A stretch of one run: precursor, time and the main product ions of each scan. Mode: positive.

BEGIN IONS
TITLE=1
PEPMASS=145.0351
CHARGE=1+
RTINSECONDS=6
56.9653 2
62.9294 3
71.9522 2
84.9599 100
85.9629 1
97.0076 7
102.9703 18
103.9556 1
104.0088 3
120.0236 1
120.9812 6
121.9662 20
122.0193 89
126.9555 1
145.0361 1
END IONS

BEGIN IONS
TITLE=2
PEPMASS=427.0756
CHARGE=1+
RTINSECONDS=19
69.0225 4
98.9756 16
110.0714 6
153.0845 4
158.9970 20
170.9965 24
177.0071 6
182.9966 8
189.0072 18
191.8980 5
201.0075 37
219.0175 35
231.0192 6
243.0178 42
261.0283 100
273.0288 6
279.0394 45
291.0383 8
307.0320 9
321.0503 28
321.8158 5
323.2791 5
391.9575 7
END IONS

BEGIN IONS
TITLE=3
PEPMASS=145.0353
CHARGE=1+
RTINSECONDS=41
56.9653 2
60.0448 1
71.9521 1
72.0814 3
78.9972 1
84.9599 100
85.9633 3
86.0967 2
97.0078 6
102.9705 18
103.9552 1
104.0087 1
120.0236 1
120.9810 4
121.0103 3
121.9662 11
122.0194 78
128.0192 1
END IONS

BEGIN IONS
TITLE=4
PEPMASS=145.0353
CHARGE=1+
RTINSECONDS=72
56.9653 1
61.0110 1
84.9599 100
85.9631 2
97.0078 5
102.9703 16
104.0088 1
120.9807 4
121.9663 10
122.0193 66
126.9557 1
END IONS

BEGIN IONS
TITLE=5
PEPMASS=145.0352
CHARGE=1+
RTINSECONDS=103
56.9653 1
62.9294 1
71.9522 2
78.9974 1
84.9599 100
85.9634 1
97.0077 5
102.9704 19
104.0085 1
120.0237 1
120.9811 5
121.9661 8
122.0193 78
126.9557 1
145.0354 1
END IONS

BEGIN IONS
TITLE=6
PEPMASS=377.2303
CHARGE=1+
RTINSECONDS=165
66.9883 4
86.0966 23
121.0032 3
199.1814 5
377.2316 100
END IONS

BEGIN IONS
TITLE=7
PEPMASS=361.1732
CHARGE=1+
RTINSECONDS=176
115.0570 16
148.0733 100
191.1160 19
233.1259 27
236.0892 26
333.3959 17
END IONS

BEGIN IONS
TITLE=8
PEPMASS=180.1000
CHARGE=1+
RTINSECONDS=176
56.9653 100
72.9375 6
79.0542 1
90.9476 1
91.0543 4
93.0700 1
95.0492 1
97.9914 39
105.0698 1
113.9637 7
116.0020 23
116.9720 13
119.0855 4
120.0809 3
121.0890 2
121.1010 1
131.9746 3
133.1015 6
134.0123 5
138.0910 2
139.9880 4
140.0681 3
148.9618 2
161.0962 7
162.1001 1
180.1018 22
END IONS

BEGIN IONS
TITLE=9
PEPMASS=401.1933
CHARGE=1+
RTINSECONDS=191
76.0355 4
84.0812 4
91.9138 4
401.1926 100
END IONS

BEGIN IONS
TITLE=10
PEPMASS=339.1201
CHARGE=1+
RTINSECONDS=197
75.0267 33
82.0651 1
126.0917 7
164.0712 2
244.1347 2
245.7251 2
289.1543 4
305.6727 2
339.1205 100
END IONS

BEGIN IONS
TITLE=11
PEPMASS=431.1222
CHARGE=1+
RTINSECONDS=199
81.0701 4
86.0967 6
121.1011 5
165.8647 5
224.0662 100
253.1946 6
299.2378 5
343.8448 4
349.1502 21
389.2302 28
390.2354 6
409.9008 5
END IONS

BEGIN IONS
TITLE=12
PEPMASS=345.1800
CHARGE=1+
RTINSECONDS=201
70.0656 4
85.0650 4
91.9123 5
106.1375 4
172.9797 5
178.0833 5
190.0838 6
193.0723 4
281.0700 31
299.0797 8
327.1682 100
END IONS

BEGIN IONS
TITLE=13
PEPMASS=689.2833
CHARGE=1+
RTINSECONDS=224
84.9418 4
150.1099 4
180.1020 100
191.8285 4
301.1560 23
303.1696 32
343.1678 7
399.1257 7
468.2485 7
478.3754 5
END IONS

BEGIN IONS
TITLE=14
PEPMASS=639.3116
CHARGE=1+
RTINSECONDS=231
62.9825 1
70.0048 1
210.0513 2
212.0660 60
213.0693 1
222.0501 2
224.0661 72
225.0715 2
337.1525 3
345.1555 100
346.1583 9
389.1453 41
390.1501 5
470.2398 13
514.2291 32
515.2352 5
550.1533 1
619.5731 1
621.6707 1
639.3177 7
END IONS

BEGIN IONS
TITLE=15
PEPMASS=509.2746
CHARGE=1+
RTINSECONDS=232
108.0810 2
126.0912 3
144.0809 30
145.0844 1
150.0913 1
168.1021 14
171.0915 1
180.1021 100
181.1058 4
217.0975 10
275.1752 1
293.1855 6
305.1858 6
END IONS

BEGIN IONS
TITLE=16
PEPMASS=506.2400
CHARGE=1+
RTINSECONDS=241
51.9980 3
81.0703 3
95.0856 4
121.1007 3
154.0655 6
171.0924 25
307.1439 5
309.1590 5
383.1882 8
401.2015 23
403.2104 4
419.2103 8
437.2197 8
465.2154 26
483.2258 100
484.2319 12
501.2368 5
506.2474 4
END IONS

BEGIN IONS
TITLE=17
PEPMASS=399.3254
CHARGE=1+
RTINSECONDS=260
69.0703 11
81.0701 37
83.0857 9
93.0699 20
95.0856 43
97.0650 8
105.0701 24
107.0858 39
109.1014 52
119.0857 24
121.1014 39
123.1171 11
125.0964 19
131.0857 9
133.1013 37
135.1170 20
145.1016 41
147.1173 36
149.1327 18
157.1017 20
159.1165 41
161.1326 33
168.1017 9
173.1326 21
185.1325 23
187.1480 8
199.1487 17
201.1639 11
213.1633 22
215.1810 9
255.2108 28
363.3055 21
381.2402 11
381.2786 8
381.3170 100
399.3288 86
END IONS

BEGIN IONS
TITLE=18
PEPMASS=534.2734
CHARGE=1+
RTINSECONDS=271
53.9628 6
85.0651 7
168.9093 6
177.2035 6
271.7254 6
344.2234 12
362.2329 29
411.2208 14
429.2300 54
447.2417 91
465.2543 42
483.2631 9
493.2465 35
511.2598 100
512.2632 14
512.4665 7
534.2753 8
END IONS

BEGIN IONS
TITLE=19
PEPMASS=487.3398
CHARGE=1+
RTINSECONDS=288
58.9029 3
88.0956 4
93.0703 3
95.0858 8
107.0856 5
109.1010 4
118.0844 4
119.0860 4
121.1016 10
135.1176 5
161.1345 4
165.1273 5
214.8201 5
372.9631 5
447.6585 5
487.3384 100
END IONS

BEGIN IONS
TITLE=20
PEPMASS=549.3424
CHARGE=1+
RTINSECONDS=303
78.1135 1
83.0860 2
87.9783 1
124.9044 2
132.0807 2
134.0964 20
168.0617 2
180.1021 100
181.1057 7
224.2530 2
257.1643 30
339.9697 2
END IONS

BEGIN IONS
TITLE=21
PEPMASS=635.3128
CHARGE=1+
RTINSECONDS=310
146.8325 1
164.0474 4
180.1017 6
206.0493 2
207.1167 1
218.0566 1
224.0596 20
242.0706 6
254.0695 5
331.1368 22
332.1431 2
343.1407 14
349.1437 100
350.1477 6
361.1437 2
367.1548 32
385.1438 7
456.2152 12
510.2248 12
635.3156 2
END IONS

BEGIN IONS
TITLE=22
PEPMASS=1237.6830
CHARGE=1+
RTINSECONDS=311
64.9934 4
86.9333 5
148.0734 12
202.0842 75
212.0662 32
221.0747 5
224.0658 100
309.2586 5
315.1680 96
327.1689 20
337.1498 49
364.1115 5
619.3466 8
641.3273 6
824.7071 7
1071.0615 5
1212.6038 6
END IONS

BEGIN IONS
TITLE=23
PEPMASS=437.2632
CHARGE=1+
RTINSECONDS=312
69.0701 2
71.8766 2
81.9883 2
91.9126 2
95.0856 3
105.0694 2
107.0855 3
107.9668 4
109.1013 5
121.1012 3
149.0966 2
171.1163 2
173.1338 2
311.2657 2
437.2634 100
END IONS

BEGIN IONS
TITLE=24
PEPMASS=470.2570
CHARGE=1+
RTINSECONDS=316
77.0222 2
80.9481 2
81.0702 1
95.0858 3
109.1009 2
119.0859 2
133.1022 2
180.1019 6
429.2313 28
430.2368 2
447.2419 100
448.2462 12
END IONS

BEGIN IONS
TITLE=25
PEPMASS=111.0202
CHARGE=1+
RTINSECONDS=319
70.9422 3
77.9991 4
87.0042 100
88.0044 35
89.0024 3
96.0092 7
97.0098 14
108.0424 2
END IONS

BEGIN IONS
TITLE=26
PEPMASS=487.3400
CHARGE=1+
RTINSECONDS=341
110.8915 79
195.9986 100
233.2754 86
375.7575 89
END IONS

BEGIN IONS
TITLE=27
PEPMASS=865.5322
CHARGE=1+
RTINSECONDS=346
76.0001 1
80.9481 100
82.9454 6
117.0201 2
437.2658 10
473.2411 32
474.2454 2
END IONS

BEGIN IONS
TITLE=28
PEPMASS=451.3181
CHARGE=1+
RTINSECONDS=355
74.0222 5
75.0637 7
77.0224 26
265.0886 7
395.1768 7
432.3183 10
451.3195 100
END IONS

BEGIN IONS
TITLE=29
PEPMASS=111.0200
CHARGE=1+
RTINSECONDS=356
69.0451 5
70.9424 4
72.9373 3
77.9990 9
87.0042 100
88.0043 32
89.0021 4
96.0094 14
97.0097 20
END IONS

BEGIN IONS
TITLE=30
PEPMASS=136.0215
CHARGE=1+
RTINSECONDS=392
81.0700 5
93.0700 7
95.0851 3
107.0854 7
136.0217 100
END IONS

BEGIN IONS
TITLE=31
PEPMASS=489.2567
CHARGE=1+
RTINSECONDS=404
80.9481 5
82.9451 23
90.9766 32
91.9108 5
117.9848 3
201.1560 4
287.9514 4
332.0020 4
371.3730 4
421.2699 100
422.2716 16
489.2560 17
END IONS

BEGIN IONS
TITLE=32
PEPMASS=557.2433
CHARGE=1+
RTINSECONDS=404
80.1026 5
90.9767 58
144.9760 6
182.0554 5
384.0877 5
421.2687 100
422.2712 10
489.2560 23
557.2476 10
END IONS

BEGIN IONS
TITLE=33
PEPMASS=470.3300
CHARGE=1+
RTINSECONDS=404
57.0705 2
73.0986 1
91.9121 2
95.0860 1
97.1014 1
98.9844 6
116.1545 1
130.1401 1
155.0105 18
173.0215 2
229.0466 2
353.4042 1
429.2977 100
430.3010 13
447.3080 2
470.3307 2
END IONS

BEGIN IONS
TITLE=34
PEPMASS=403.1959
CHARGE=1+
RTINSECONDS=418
80.9482 12
91.9146 8
220.0609 7
220.1988 7
339.2219 13
345.2388 100
END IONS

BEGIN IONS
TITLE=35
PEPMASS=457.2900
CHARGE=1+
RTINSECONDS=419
57.9239 2
91.9107 4
115.0367 100
116.0399 18
117.0406 5
121.1008 5
167.1071 3
228.2718 3
364.2886 4
455.7646 4
457.2909 53
END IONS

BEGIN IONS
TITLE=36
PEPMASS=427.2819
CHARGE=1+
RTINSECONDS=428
81.0701 10
95.0862 7
149.0957 44
165.0913 100
427.2825 69
END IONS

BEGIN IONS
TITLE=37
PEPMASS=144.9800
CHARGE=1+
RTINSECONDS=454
62.9295 19
80.9400 1
100.1121 1
103.9557 11
121.9663 100
144.9823 6
END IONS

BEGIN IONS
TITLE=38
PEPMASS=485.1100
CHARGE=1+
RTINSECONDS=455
64.9777 2
133.0263 2
138.8224 2
288.2405 3
349.6537 2
485.1134 100
END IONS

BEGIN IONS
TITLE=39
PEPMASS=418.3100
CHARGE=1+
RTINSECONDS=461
64.9780 5
84.8810 3
91.9112 5
95.0856 9
114.0774 4
136.0879 3
164.0834 27
165.0911 100
166.0954 7
175.1125 4
177.0911 4
197.9789 4
205.1217 6
385.1688 4
400.2971 9
418.3078 36
END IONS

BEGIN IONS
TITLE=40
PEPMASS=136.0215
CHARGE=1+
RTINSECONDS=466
70.9422 3
81.0703 3
91.0542 4
93.0697 3
94.0655 4
107.0855 5
111.9690 3
117.9980 3
136.0216 100
END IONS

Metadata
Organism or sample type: Rattus norvegicus
MS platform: Q Exactive
Preparation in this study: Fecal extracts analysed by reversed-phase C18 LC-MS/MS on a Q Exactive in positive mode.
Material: feces
Treatment: control diet
Setting: chronic disruption of rhythms
Data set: ONR Primary - Rat - fecal
